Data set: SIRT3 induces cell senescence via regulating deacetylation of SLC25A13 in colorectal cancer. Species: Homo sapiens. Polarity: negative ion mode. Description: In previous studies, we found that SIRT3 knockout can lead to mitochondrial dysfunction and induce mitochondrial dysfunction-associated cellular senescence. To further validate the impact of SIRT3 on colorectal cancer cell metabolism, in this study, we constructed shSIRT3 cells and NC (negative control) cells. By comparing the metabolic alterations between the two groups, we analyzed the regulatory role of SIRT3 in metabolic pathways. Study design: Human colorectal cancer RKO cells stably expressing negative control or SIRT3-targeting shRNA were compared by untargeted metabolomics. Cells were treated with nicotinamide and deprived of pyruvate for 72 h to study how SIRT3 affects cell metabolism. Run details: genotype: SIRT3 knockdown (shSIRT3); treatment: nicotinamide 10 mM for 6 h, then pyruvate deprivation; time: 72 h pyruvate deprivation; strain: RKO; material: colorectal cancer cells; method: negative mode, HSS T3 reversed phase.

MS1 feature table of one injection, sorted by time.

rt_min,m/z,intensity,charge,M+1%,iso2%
13.35,354.202,2.2e5,-,-,-
13.35,162.066,2.0e5,-,-,-
13.35,199.072,1.9e5,-,-,-
13.35,223.072,1.7e5,-,-,-
13.35,694.624,1.7e5,-,-,-
13.35,731.627,1.5e5,-,-,-
13.37,285.242,1.8e6,-,-,-
13.37,350.232,1.8e6,-,-,-
13.37,352.248,1.5e6,-,-,-
13.37,554.477,8.7e5,1,34,-
13.37,311.222,8.3e5,-,-,-
13.37,370.277,8.0e5,-,-,-
13.37,295.227,7.2e5,-,-,-
13.37,364.248,5.9e5,-,-,-
13.37,293.211,5.7e5,-,-,-
13.37,199.096,4.7e5,-,-,-
13.37,309.206,4.0e5,-,-,-
13.37,408.159,3.1e5,-,-,-
13.37,338.232,3.1e5,-,-,-
13.37,380.243,3.0e5,-,-,-
13.37,325.237,2.9e5,-,-,-
13.37,666.601,2.8e5,-,-,-
13.37,443.245,2.8e5,-,-,-
13.37,115.878,2.5e5,-,-,-
13.37,313.237,2.3e5,-,-,-
13.37,152.045,2.2e5,-,-,-
13.37,213.112,2.1e5,-,-,-
13.37,227.127,1.9e5,-,-,-
13.37,356.262,1.9e5,-,-,-
13.37,190.072,1.8e5,-,-,-
13.38,279.232,1.4e6,1,23,-
13.38,325.200,1.8e5,-,-,-
13.40,132.018,1.9e5,-,-,-
13.40,146.054,1.9e5,-,-,-
13.42,194.972,8.9e5,-,-,-
13.42,183.933,7.5e5,-,-,-
13.42,329.247,5.5e5,-,-,-
13.42,196.970,3.9e5,-,-,-
13.42,114.934,2.7e5,-,-,-
13.43,110.034,9.8e5,-,-,-
13.43,248.972,6.1e5,-,-,-
13.43,205.965,4.5e5,-,-,-
13.43,203.938,4.4e5,-,-,-
13.43,182.987,4.1e5,-,-,-
13.43,107.036,3.6e5,-,-,-
13.43,228.993,3.0e5,-,-,-
13.43,205.936,2.5e5,-,-,-
13.45,353.214,1.5e6,-,-,-
13.45,134.893,1.3e6,-,-,-
13.45,367.229,9.3e5,-,-,-
13.45,489.275,4.9e5,-,-,-
13.45,136.890,3.8e5,-,-,-
13.46,865.499,1.5e6,1,61,-
13.46,904.615,1.5e6,1,56,-
13.46,778.555,1.4e6,1,37,-
13.46,173.924,1.3e6,-,-,-
13.46,773.531,1.2e6,-,-,-
13.46,828.572,9.3e5,1,45,-
13.46,269.130,9.2e5,-,-,-
13.46,878.599,8.1e5,1,41,-
13.46,790.593,7.4e5,1,54,-
13.46,766.537,6.8e5,1,39,-
13.46,832.599,6.1e5,-,-,-
13.46,397.225,5.1e5,-,-,-
13.46,902.636,4.8e5,-,-,-
13.46,571.467,4.7e5,-,-,-
13.46,821.564,3.9e5,-,-,-
13.46,275.167,3.8e5,-,-,-
13.46,421.225,3.8e5,-,-,-
13.46,819.549,3.7e5,-,-,-
13.46,852.571,3.6e5,-,-,-
13.46,827.561,3.5e5,-,-,-
13.46,701.529,3.3e5,-,-,-
13.46,726.542,3.3e5,-,-,-
13.46,746.499,3.3e5,-,-,-
13.46,762.562,2.9e5,-,-,-
13.46,790.556,2.8e5,-,-,-
13.46,707.592,2.7e5,-,-,-
13.46,764.578,2.5e5,-,-,-
13.46,794.539,1.8e5,-,-,-
13.46,807.583,1.7e5,-,-,-
13.46,135.969,1.6e5,-,-,-
13.48,148.937,2.1e6,-,-,-
13.48,187.940,1.9e6,-,-,-
13.48,357.849,1.9e6,-,-,-
13.48,145.940,1.6e6,-,-,-
13.48,628.217,1.5e6,-,-,-
13.48,323.871,1.5e6,-,-,-
13.48,509.287,1.5e6,-,-,-
13.48,359.844,1.5e6,-,-,-
13.48,232.930,1.4e6,-,-,-
13.48,102.921,1.2e6,-,-,-
13.48,299.918,1.2e6,-,-,-
13.48,206.920,1.1e6,-,-,-
13.48,148.917,1.1e6,-,-,-
13.48,709.608,1.1e6,1,55,-
13.48,211.913,1.1e6,-,-,-
13.48,481.255,1.0e6,-,-,-
13.48,191.945,9.6e5,-,-,-
13.48,196.920,8.8e5,-,-,-
13.48,621.303,8.5e5,1,41,-
13.48,390.870,8.4e5,-,-,-
13.48,353.861,8.2e5,-,-,-
13.48,257.918,7.8e5,-,-,-
13.48,129.974,7.6e5,-,-,-
13.48,595.286,7.6e5,-,-,-
13.48,483.271,7.5e5,-,-,-
13.48,619.219,7.3e5,-,-,-
13.48,555.271,6.7e5,-,-,-
13.48,506.287,6.4e5,-,-,-
13.48,507.271,6.4e5,-,-,-
13.48,558.281,6.1e5,-,-,-
13.48,569.271,6.0e5,-,-,-
13.48,158.977,5.6e5,-,-,-
13.48,533.287,5.4e5,-,-,-
13.48,360.880,5.1e5,-,-,-
13.48,146.960,5.0e5,-,-,-
13.48,528.271,4.9e5,-,-,-
13.48,511.302,4.6e5,-,-,-
13.48,102.931,4.2e5,-,-,-
13.48,163.912,3.9e5,-,-,-
13.48,281.247,3.9e5,-,-,-
13.48,850.556,3.4e5,-,-,-
13.48,493.817,2.9e5,-,-,-
13.48,541.288,2.7e5,-,-,-
13.48,712.490,2.6e5,-,-,-
13.49,810.526,1.4e6,1,43,18
13.49,748.510,1.4e6,1,56,-
13.49,578.216,1.4e6,1,33,77
13.49,91.919,1.3e6,-,-,-
13.49,568.360,1.2e6,1,31,-
13.49,800.542,1.1e6,1,53,-
13.49,524.297,8.4e5,1,25,-
13.49,760.511,6.1e5,-,-,-
13.49,715.509,5.9e5,-,-,-
13.49,223.910,5.8e5,-,-,-
13.49,128.958,5.2e5,-,-,-
13.49,506.323,5.0e5,-,-,-
13.49,688.489,4.9e5,-,-,-
13.49,788.578,4.0e5,-,-,-
13.49,855.657,3.3e5,-,-,-
13.49,590.344,3.2e5,-,-,-
13.49,686.474,3.2e5,-,-,-
13.49,528.308,3.2e5,-,-,-
13.49,719.531,3.2e5,-,-,-
13.49,950.495,2.5e5,-,-,-
13.49,89.399,2.2e5,-,-,-
13.49,772.514,2.2e5,-,-,-
13.49,816.572,2.0e5,-,-,-
13.49,89.175,1.5e5,-,-,-
13.49,86.284,1.5e5,-,-,-
13.51,159.885,2.0e6,-,-,-
13.51,228.903,1.4e6,-,-,-
13.51,161.883,1.1e6,-,-,-
13.51,355.848,1.1e6,-,-,-
13.51,624.222,1.0e6,1,34,-
13.51,309.855,1.0e6,-,-,-
13.51,480.309,8.4e5,-,-,-
13.51,745.550,5.5e5,-,-,-
13.51,824.542,4.2e5,1,60,-
13.51,328.828,4.1e5,-,-,-
13.51,182.918,4.0e5,-,-,-
13.51,98.905,3.9e5,-,-,-
13.51,311.851,3.7e5,-,-,-
13.51,163.880,3.6e5,-,-,-
13.51,170.869,3.6e5,-,-,-
13.51,762.526,2.6e5,-,-,-
13.51,686.258,2.2e5,-,-,-
13.51,893.491,2.1e5,-,-,-
13.51,435.250,2.0e5,-,-,-
13.51,564.328,1.6e5,-,-,-
13.52,136.861,1.5e6,-,-,-
13.52,199.885,1.1e6,-,-,-
13.52,206.971,9.0e5,-,-,-
13.52,123.900,7.4e5,-,-,-
13.52,205.922,4.2e5,-,-,-
13.52,119.913,4.0e5,-,-,-
13.52,225.908,2.4e5,-,-,-
13.52,126.879,2.3e5,-,-,-
13.52,455.785,2.3e5,-,-,-
13.52,213.882,2.3e5,-,-,-
13.52,312.858,2.2e5,-,-,-
13.52,172.866,2.1e5,-,-,-
13.52,552.201,2.0e5,-,-,-
13.52,125.897,1.8e5,-,-,-
13.52,623.258,1.5e5,-,-,-
13.54,258.915,1.4e6,-,-,-
13.54,484.788,1.0e6,-,-,-
13.54,141.866,6.1e5,-,-,-
13.54,153.898,6.0e5,-,-,-
13.54,404.844,4.5e5,-,-,-
13.54,144.941,4.2e5,-,-,-
13.54,372.838,3.1e5,-,-,-
13.54,178.914,2.5e5,-,-,-
13.54,724.147,2.1e5,-,-,-
13.54,536.206,1.9e5,-,-,-
13.54,190.918,1.5e5,-,-,-
13.55,122.892,1.7e6,-,-,-
13.55,353.847,1.4e6,-,-,-
13.55,168.885,1.2e6,-,-,-
